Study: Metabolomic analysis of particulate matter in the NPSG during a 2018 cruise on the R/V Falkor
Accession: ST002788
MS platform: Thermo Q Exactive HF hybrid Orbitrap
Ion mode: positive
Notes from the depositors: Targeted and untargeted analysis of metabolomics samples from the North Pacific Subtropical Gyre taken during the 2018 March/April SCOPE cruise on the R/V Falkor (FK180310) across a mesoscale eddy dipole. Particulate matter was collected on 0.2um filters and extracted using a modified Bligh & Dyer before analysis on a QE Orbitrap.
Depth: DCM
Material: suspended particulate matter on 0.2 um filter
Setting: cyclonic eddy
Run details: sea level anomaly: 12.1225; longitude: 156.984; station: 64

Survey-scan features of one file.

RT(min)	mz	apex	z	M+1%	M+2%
11.28	198.040	3.5e5	-	-	-
11.34	128.954	4.3e5	-	-	-
11.56	128.954	2.3e6	-	-	-
11.56	87.092	1.3e6	-	-	-
11.56	62.982	9.3e5	-	-	-
11.56	120.973	5.0e5	-	-	-
11.56	186.944	3.4e5	-	-	-
12.09	128.954	2.7e6	-	-	-
12.09	62.983	8.0e5	-	-	-
12.09	186.944	4.6e5	-	-	-
12.17	312.041	7.4e5	1	5	-
12.30	128.954	1.0e7	-	-	-
12.30	62.982	1.3e6	-	-	-
12.30	186.944	1.1e6	-	-	-
12.30	87.092	9.9e5	-	-	-
12.30	120.973	7.0e5	-	-	-
12.30	111.092	4.9e5	-	-	-
12.30	272.970	3.4e5	-	-	-
12.36	111.081	6.1e5	-	-	-
12.38	115.076	3.3e5	-	-	-
12.40	109.102	3.3e5	-	-	-
12.53	197.009	4.1e5	-	-	-
12.56	139.018	2.1e6	-	-	-
12.70	128.954	4.7e6	-	-	-
12.70	122.007	1.5e6	1	13	14
12.70	62.983	1.4e6	-	-	-
12.70	97.065	7.3e5	-	-	-
12.70	120.973	7.2e5	-	-	-
12.70	186.944	5.9e5	-	-	-
12.70	87.092	4.6e5	-	-	-
12.72	296.046	1.2e6	-	-	-
12.72	146.980	9.9e5	-	-	-
12.99	224.979	3.2e5	-	-	-
13.05	338.342	9.2e5	-	-	-
13.17	294.975	6.9e5	-	-	-
13.20	133.028	1.7e7	-	-	-
13.20	248.022	8.0e6	-	-	-
13.20	363.016	3.3e6	-	-	-
13.20	593.004	2.5e6	1	11	21
13.20	478.010	2.5e6	1	5	19
13.20	580.920	2.0e6	-	-	-
13.20	230.995	1.9e6	-	-	-
13.20	467.923	1.8e6	1	11	11
13.20	695.914	1.7e6	-	-	-
13.20	707.998	1.7e6	1	17	28
13.20	366.910	9.9e5	-	-	-
13.20	135.024	8.4e5	-	-	-
13.20	822.992	7.7e5	1	28	36
13.20	368.943	7.5e5	1	16	-
13.20	250.018	7.2e5	-	-	-
13.20	481.904	7.0e5	-	-	-
13.20	810.908	6.3e5	1	25	50
13.20	596.898	4.0e5	-	-	-
13.22	352.928	6.1e5	-	-	-
13.22	277.965	4.7e5	-	-	-
13.22	365.011	4.2e5	-	-	-
13.22	448.900	3.9e5	1	19	-
13.22	351.933	3.6e5	-	-	-
13.22	252.965	3.5e5	-	-	-
13.23	137.983	4.5e6	-	-	-
13.23	142.939	3.8e6	-	-	-
13.23	252.977	2.0e6	-	-	-
13.23	470.882	9.4e5	1	17	32
13.23	257.933	8.7e5	-	-	-
13.23	87.092	8.5e5	-	-	-
13.23	235.951	7.8e5	-	-	-
13.23	367.971	7.5e5	-	-	-
13.23	482.966	6.5e5	-	-	-
13.23	179.010	5.2e5	-	-	-
13.23	597.959	4.8e5	-	-	-
13.23	64.017	3.4e5	-	-	-
13.23	585.876	3.2e5	-	-	-
13.23	712.953	3.1e5	-	-	-
13.30	74.097	1.0e6	-	-	-
13.31	94.046	2.7e6	1	3	-
13.31	582.917	7.2e5	1	15	17
13.31	367.959	4.7e5	1	15	23
13.31	293.991	3.5e5	1	16	-
13.31	581.921	3.5e5	-	-	-
13.31	94.546	3.2e5	-	-	-
13.33	465.926	5.9e6	1	16	-
13.33	276.965	3.4e6	-	-	-
13.33	391.959	3.1e6	1	18	26
13.33	350.932	2.4e6	-	-	-
13.33	317.991	1.3e6	-	-	-
13.33	292.942	1.1e6	-	-	-
13.33	697.911	7.5e5	1	17	-
13.33	494.869	4.9e5	1	32	-
13.33	333.969	4.1e5	-	-	-
13.33	696.915	3.5e5	-	-	-
13.37	265.004	1.2e6	-	-	-
13.37	260.001	9.6e5	-	-	-
13.37	246.021	8.3e5	-	-	-
13.37	278.962	7.2e5	-	-	-
13.37	203.998	5.9e5	-	-	-
13.37	137.096	3.2e5	-	-	-
13.39	245.025	6.8e5	-	-	-
13.40	142.939	2.5e6	-	-	-
13.40	87.092	1.4e6	-	-	-
13.45	212.095	1.8e6	1	8	-
13.45	221.008	1.7e6	1	12	16
13.46	244.024	5.1e6	-	-	-
13.46	227.128	4.2e5	-	-	-
13.46	251.991	3.5e5	-	-	-
13.48	204.995	7.9e5	-	-	-
13.48	223.977	3.8e5	-	-	-
13.53	202.997	5.1e6	-	-	-
13.53	218.975	1.0e6	-	-	-
13.54	139.075	3.3e5	-	-	-
13.57	142.939	4.8e6	-	-	-
13.57	144.982	2.2e6	-	-	-
13.57	87.092	2.0e6	-	-	-
13.57	224.979	1.3e6	-	-	-
13.57	353.937	1.3e6	-	-	-
13.57	111.092	9.4e5	-	-	-
13.57	396.914	5.9e5	1	18	28
13.57	355.935	5.8e5	-	-	-
13.57	124.087	5.0e5	-	-	-
13.57	97.077	4.7e5	-	-	-
13.57	281.920	4.2e5	-	-	-
13.57	322.947	4.1e5	-	-	-
13.57	89.072	3.2e5	-	-	-
13.57	113.071	3.2e5	-	-	-
13.57	101.071	3.1e5	-	-	-
13.60	183.102	3.6e5	-	-	-
13.62	250.988	1.6e7	-	-	-
13.62	123.081	1.4e6	-	-	-
13.62	268.015	1.0e6	-	-	-
13.62	282.279	4.1e5	-	-	-
13.63	142.939	9.6e5	-	-	-
13.68	118.065	4.4e5	-	-	-
13.71	142.939	6.5e6	-	-	-
13.71	87.092	1.7e6	-	-	-
13.71	224.979	1.6e6	1	12	18
13.71	111.092	6.2e5	-	-	-
13.71	122.007	6.2e5	-	-	-
13.71	97.077	3.9e5	-	-	-
13.71	281.920	3.7e5	-	-	-
13.77	142.939	1.1e6	-	-	-
13.89	95.086	4.4e5	-	-	-
13.91	169.086	7.6e5	-	-	-
13.94	166.046	5.6e5	-	-	-
14.00	312.041	5.5e5	-	-	-
14.03	142.939	8.6e6	-	-	-
14.03	87.092	6.1e6	-	-	-
14.03	118.087	1.9e6	1	5	-
14.03	122.007	1.5e6	1	13	14
14.03	103.087	1.2e6	-	-	-
14.03	111.092	1.1e6	-	-	-
14.03	85.077	8.9e5	-	-	-
14.03	89.072	8.2e5	-	-	-
14.03	101.071	8.1e5	-	-	-
14.03	75.056	7.1e5	-	-	-
14.03	97.077	6.0e5	-	-	-
14.03	129.102	5.5e5	-	-	-
14.03	113.108	5.4e5	-	-	-
14.03	127.087	5.3e5	-	-	-
14.03	64.017	5.1e5	-	-	-
14.03	98.072	4.6e5	-	-	-
14.03	113.071	4.4e5	-	-	-
14.03	99.056	4.3e5	-	-	-
14.03	140.082	4.0e5	-	-	-
14.03	272.970	3.8e5	-	-	-
14.03	126.066	3.2e5	-	-	-
14.11	142.939	3.7e5	-	-	-
14.34	166.065	1.0e6	-	-	-
14.34	165.068	7.3e5	-	-	-
14.45	128.954	3.9e6	-	-	-
14.45	62.983	4.0e5	-	-	-
14.61	128.954	4.1e6	-	-	-
14.61	62.983	1.5e6	-	-	-
14.61	120.973	5.3e5	-	-	-
14.61	142.939	4.5e5	-	-	-
14.64	296.046	1.3e6	-	-	-
14.76	61.040	8.4e5	-	-	-
14.83	128.954	4.0e6	-	-	-
14.83	62.983	9.3e5	-	-	-
14.83	186.944	4.1e5	-	-	-
14.83	120.973	3.7e5	-	-	-
15.06	128.954	1.7e7	-	-	-
15.06	62.983	4.0e6	-	-	-
15.06	122.007	2.0e6	1	13	14
15.06	87.092	1.9e6	-	-	-
15.06	120.973	1.6e6	-	-	-
15.06	142.939	1.3e6	-	-	-
15.06	186.944	1.3e6	-	-	-
15.06	111.092	4.1e5	-	-	-
15.06	64.017	3.8e5	-	-	-
15.06	126.103	3.8e5	-	-	-
15.06	103.087	3.7e5	-	-	-
15.06	89.072	3.5e5	-	-	-
15.06	96.958	3.3e5	-	-	-
15.63	142.052	4.5e5	-	-	-
15.80	128.954	3.5e6	-	-	-
15.80	186.944	3.7e5	-	-	-
16.23	141.051	3.6e6	-	-	-
16.60	128.954	2.8e6	-	-	-
16.60	62.983	8.7e5	-	-	-
16.60	175.119	4.8e5	-	-	-
16.60	120.973	4.8e5	-	-	-
16.60	186.944	4.5e5	-	-	-
16.66	128.954	7.3e5	-	-	-
16.77	181.031	1.0e6	-	-	-
16.86	128.954	2.2e6	-	-	-
17.23	143.049	5.3e5	-	-	-
17.33	155.982	3.7e5	-	-	-
17.57	128.954	3.4e5	-	-	-
17.77	197.009	4.6e5	-	-	-
17.79	139.018	2.7e6	1	4	-
17.79	151.035	3.6e5	-	-	-
18.86	100.025	1.6e6	-	-	-
19.07	97.992	2.7e6	-	-	-
19.48	96.958	6.2e5	-	-	-
19.49	122.007	2.5e6	1	3	14
19.49	137.984	5.1e5	-	-	-
19.49	122.970	3.3e5	-	-	-
19.51	123.007	3.2e5	-	-	-
19.52	64.017	9.4e5	-	-	-
19.54	120.973	2.7e6	-	-	-
19.55	162.929	9.3e5	-	-	-
19.55	122.970	4.1e5	-	-	-
19.57	83.061	7.1e5	-	-	-
19.58	121.973	3.6e5	-	-	-
19.60	96.958	6.0e5	-	-	-
19.60	136.950	4.8e5	-	-	-
19.63	188.942	7.7e5	-	-	-
19.64	186.944	5.6e6	-	-	-
19.64	226.937	4.0e6	-	-	-
19.64	272.970	4.8e5	-	-	-
19.64	100.025	4.5e5	-	-	-
19.64	252.917	3.7e5	-	-	-
19.66	202.922	1.7e6	-	-	-
19.69	268.894	1.2e6	-	-	-
19.69	227.937	5.4e5	-	-	-
19.71	292.908	4.0e6	-	-	-
19.71	187.945	6.7e5	1	11	-
19.71	530.815	6.6e5	-	-	-
19.71	228.934	5.9e5	-	-	-
19.72	332.901	6.8e5	-	-	-
19.73	62.061	1.8e6	-	-	-
19.78	293.910	5.6e5	1	14	-
19.78	360.877	4.1e5	-	-	-
19.81	62.061	1.8e6	-	-	-
19.82	83.061	9.5e5	-	-	-
19.84	358.880	2.7e6	1	16	-
19.84	464.845	1.7e6	1	18	-
19.84	308.886	8.2e5	-	-	-
19.86	374.858	7.0e5	-	-	-
19.91	294.906	5.3e5	-	-	-
19.91	414.850	3.8e5	-	-	-
19.91	100.025	3.2e5	-	-	-
19.93	398.873	1.5e6	-	-	-
19.93	440.830	3.2e5	-	-	-
19.95	676.775	3.4e5	1	30	-
19.96	129.333	3.7e5	-	-	-
19.98	570.811	7.6e5	-	-	-
20.03	94.046	1.7e6	-	-	-
20.06	123.041	2.6e6	-	-	-
20.08	129.333	3.9e5	-	-	-
20.18	120.973	1.4e6	-	-	-
20.20	94.046	1.7e6	-	-	-
20.33	78.956	1.3e6	-	-	-
20.35	504.837	3.5e5	1	46	-
20.38	94.046	1.8e6	-	-	-
20.67	94.046	1.8e6	-	-	-
20.67	320.904	5.9e5	-	-	-
20.71	130.958	2.6e6	-	-	-
20.76	130.958	2.9e6	-	-	-
20.76	509.851	4.8e5	-	-	-
20.85	104.009	4.7e5	-	-	-
20.89	572.817	3.2e5	-	-	-
20.91	699.798	3.2e5	-	-	-
20.92	488.842	5.1e5	-	-	-
20.92	298.923	4.7e5	-	-	-
20.92	61.040	3.7e5	-	-	-
20.94	643.839	2.6e6	-	-	-
20.94	833.786	1.1e6	-	-	-
20.94	843.306	6.1e5	-	-	-
20.94	448.850	5.1e5	-	-	-
20.94	128.576	4.7e5	-	-	-
20.94	129.333	4.5e5	-	-	-
20.94	613.340	3.4e5	-	-	-
20.95	358.919	4.1e6	-	-	-
20.95	342.887	9.2e5	-	-	-
20.97	592.804	3.3e6	-	-	-
20.97	442.901	1.9e6	-	-	-
20.97	625.794	7.5e5	-	-	-
20.97	655.834	7.3e5	-	-	-
20.97	697.323	5.4e5	-	-	-
20.97	611.870	5.1e5	-	-	-
20.97	711.758	4.1e5	-	-	-
20.97	408.870	4.0e5	-	-	-
20.97	209.973	3.8e5	-	-	-
20.97	706.842	3.6e5	-	-	-
20.97	835.758	3.6e5	-	-	-
20.97	531.833	3.3e5	-	-	-
20.98	812.305	6.8e5	-	-	-
20.98	855.768	5.7e5	-	-	-
20.99	276.915	1.4e6	-	-	-
20.99	571.851	7.6e5	-	-	-
20.99	728.323	7.1e5	2	65	-
21.01	716.831	9.3e6	-	-	-
21.01	636.794	3.8e6	-	-	-
21.01	527.888	9.1e5	-	-	-
21.01	594.803	8.2e5	-	-	-
21.01	465.887	7.1e5	-	-	-
21.01	686.833	4.7e5	-	-	-
21.01	393.865	4.0e5	-	-	-
21.02	508.848	6.0e6	-	-	-
21.02	758.822	3.1e6	-	-	-
21.02	235.921	2.8e6	-	-	-
21.02	842.805	2.4e6	-	-	-
21.02	720.777	2.2e6	-	-	-
21.02	403.886	9.1e5	-	-	-
21.02	603.820	8.8e5	-	-	-
21.02	561.830	8.7e5	-	-	-
21.02	729.795	7.0e5	-	-	-
21.02	854.297	6.7e5	-	-	-
21.04	749.804	1.3e6	-	-	-
21.04	698.767	1.1e6	-	-	-
21.04	487.844	5.9e5	-	-	-
21.04	435.856	5.8e5	-	-	-
21.04	170.950	5.6e5	-	-	-
21.04	644.341	5.4e5	-	-	-
21.04	885.798	4.6e5	-	-	-
21.04	770.815	4.6e5	-	-	-
21.04	781.306	4.3e5	-	-	-
21.05	590.857	1.7e6	-	-	-
21.05	581.839	1.4e6	-	-	-
21.05	559.857	1.2e6	1	16	-
21.05	605.793	8.4e5	-	-	-
21.05	740.785	5.0e5	-	-	-
21.05	823.797	4.9e5	-	-	-
21.05	488.870	4.3e5	-	-	-
21.05	634.853	4.3e5	-	-	-
21.05	466.888	4.2e5	-	-	-
21.05	689.775	4.0e5	-	-	-
21.05	572.852	3.6e5	-	-	-
21.07	593.833	4.8e5	-	-	-
21.07	675.842	4.4e5	-	-	-
21.07	773.757	3.9e5	-	-	-
21.07	854.797	3.7e5	-	-	-
21.08	62.983	5.3e7	-	-	-
21.08	517.866	5.8e5	-	-	-
21.08	846.749	3.7e5	-	-	-
21.10	497.856	6.8e5	-	-	-
21.10	602.350	4.5e5	-	-	-
21.10	90.977	3.5e5	-	-	-
21.11	128.954	4.2e8	-	-	-
21.11	274.910	8.8e7	-	-	-
21.11	380.875	2.8e7	-	-	-
21.11	296.918	1.7e7	-	-	-
21.11	486.865	1.1e7	-	-	-
21.11	676.812	4.5e6	1	10	-
21.11	614.812	4.0e6	-	-	-
21.11	341.886	1.9e6	-	-	-
21.11	663.849	1.8e6	-	-	-
21.11	864.785	1.1e6	-	-	-
21.11	667.795	9.3e5	-	-	-
21.11	717.332	8.0e5	2	138	-
21.11	875.777	7.7e5	-	-	-
21.11	381.904	6.8e5	-	-	-
21.11	801.315	6.7e5	-	-	-
21.11	678.778	5.0e5	-	-	-
21.11	815.749	4.6e5	-	-	-
21.11	762.767	4.2e5	-	-	-
21.11	866.760	4.0e5	-	-	-
21.11	877.750	3.7e5	-	-	-
21.11	700.766	3.6e5	-	-	-
21.11	664.350	3.4e5	-	-	-
21.11	554.816	3.4e5	-	-	-
21.11	659.779	3.3e5	-	-	-
21.11	656.834	3.3e5	-	-	-
21.13	862.814	1.4e6	-	-	-
21.13	759.824	5.5e5	-	-	-
21.13	751.776	4.7e5	-	-	-
21.13	812.806	4.6e5	-	-	-
21.13	885.297	4.0e5	-	-	-
21.13	848.721	3.7e5	-	-	-
21.13	102.034	3.5e5	-	-	-
21.13	832.315	3.3e5	-	-	-
21.14	655.332	4.0e5	-	-	-
21.16	654.830	7.3e6	-	-	-
21.16	696.822	2.0e6	-	-	-
21.16	705.840	2.0e6	-	-	-
21.16	623.830	1.6e6	-	-	-
21.16	665.821	1.5e6	-	-	-
21.16	621.857	1.5e6	-	-	-
21.16	656.803	9.6e5	-	-	-
21.16	583.811	8.1e5	-	-	-
21.16	413.861	5.6e5	-	-	-
21.17	317.917	7.3e5	-	-	-
21.19	64.017	1.9e7	1	3	-
21.19	625.795	6.8e5	-	-	-
21.19	95.044	4.2e5	-	-	-
21.20	402.883	1.5e7	-	-	-
21.20	486.840	1.1e7	-	-	-
21.20	548.866	9.4e6	-	-	-
21.20	552.811	9.3e6	1	8	-
21.20	252.929	5.5e6	-	-	-
